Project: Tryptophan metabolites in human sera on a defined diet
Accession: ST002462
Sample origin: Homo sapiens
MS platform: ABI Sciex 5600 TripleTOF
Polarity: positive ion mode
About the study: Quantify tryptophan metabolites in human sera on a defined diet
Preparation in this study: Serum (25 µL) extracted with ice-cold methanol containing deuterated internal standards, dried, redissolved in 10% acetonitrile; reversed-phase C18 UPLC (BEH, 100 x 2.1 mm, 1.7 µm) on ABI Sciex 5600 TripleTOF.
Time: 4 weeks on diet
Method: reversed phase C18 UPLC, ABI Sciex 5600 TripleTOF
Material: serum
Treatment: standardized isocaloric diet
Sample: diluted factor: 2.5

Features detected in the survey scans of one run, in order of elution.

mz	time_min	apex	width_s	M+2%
445.370	19.13	7.2e1	14	-
402.818	19.13	6.9e1	14	-
295.183	19.13	6.6e1	32	-
329.305	19.13	5.8e1	23	-
293.235	19.13	4.6e1	18	-
155.122	19.13	4.1e1	23	-
413.831	19.17	2.1e2	34	-
350.330	19.17	1.7e2	18	-
351.324	19.17	1.6e2	30	-
476.368	19.17	1.1e2	18	-
144.010	19.17	1.0e2	37	-
387.305	19.17	5.0e1	9	-
213.167	19.17	4.2e1	16	-
221.138	19.17	3.6e1	23	-
167.124	19.17	3.1e1	14	-
128.030	19.17	3.0e1	18	-
253.205	19.21	4.4e1	18	-
137.975	19.21	4.4e1	14	-
80.055	19.32	2.5e2	124	-
173.095	19.32	1.2e2	41	-
97.961	19.32	5.5e1	76	-
203.075	19.32	4.2e1	11	-
122.029	19.32	3.7e1	18	-
111.088	19.32	3.6e1	41	-
154.982	19.32	3.5e1	23	-
104.017	19.36	2.9e2	25	-
126.975	19.36	1.2e2	16	-
182.979	19.36	9.9e1	28	-
239.113	19.36	9.6e1	16	-
241.278	19.36	7.4e1	39	-
169.101	19.36	7.2e1	14	-
209.103	19.36	6.7e1	18	-
220.204	19.36	5.4e1	41	-
180.007	19.36	5.3e1	34	-
151.124	19.36	5.2e1	14	-
182.004	19.36	5.0e1	28	-
200.092	19.36	4.4e1	16	-
157.099	19.36	4.2e1	39	-
171.161	19.36	3.3e1	28	-
144.993	19.36	3.2e1	28	-
163.089	19.36	2.9e1	28	-
107.094	19.36	2.5e1	28	-
352.351	19.40	3.0e1	18	-
88.020	19.44	3.8e1	16	-
119.097	19.44	2.2e1	14	-
85.948	19.47	4.2e1	32	-
52.008	19.47	2.0e1	25	-
110.018	19.51	7.8e1	46	-
191.956	19.51	6.2e1	9	-
153.104	19.51	5.5e1	28	-
99.052	19.51	4.4e1	18	-
81.942	19.55	6.2e1	41	-
85.000	19.55	2.4e1	18	-
57.938	19.55	1.7e1	23	-
102.021	19.59	4.6e2	9	-
335.161	19.59	4.2e2	11	-
132.014	19.59	2.8e2	9	-
110.968	19.59	2.6e2	7	-
313.174	19.59	2.5e2	16	-
145.048	19.59	1.3e2	25	-
117.968	19.59	1.1e2	23	-
125.975	19.59	7.9e1	18	-
126.980	19.63	1.4e2	16	-
107.000	19.63	4.2e1	34	-
129.064	19.63	3.7e1	55	-
95.959	19.63	3.6e1	25	-
60.084	19.63	2.1e1	23	-
172.994	19.78	5.9e1	32	-
258.913	19.82	7.4e1	11	-
155.097	19.86	6.4e1	14	-
111.973	19.86	5.1e1	16	-
139.973	19.86	5.0e1	11	-
218.890	19.86	4.4e1	16	-
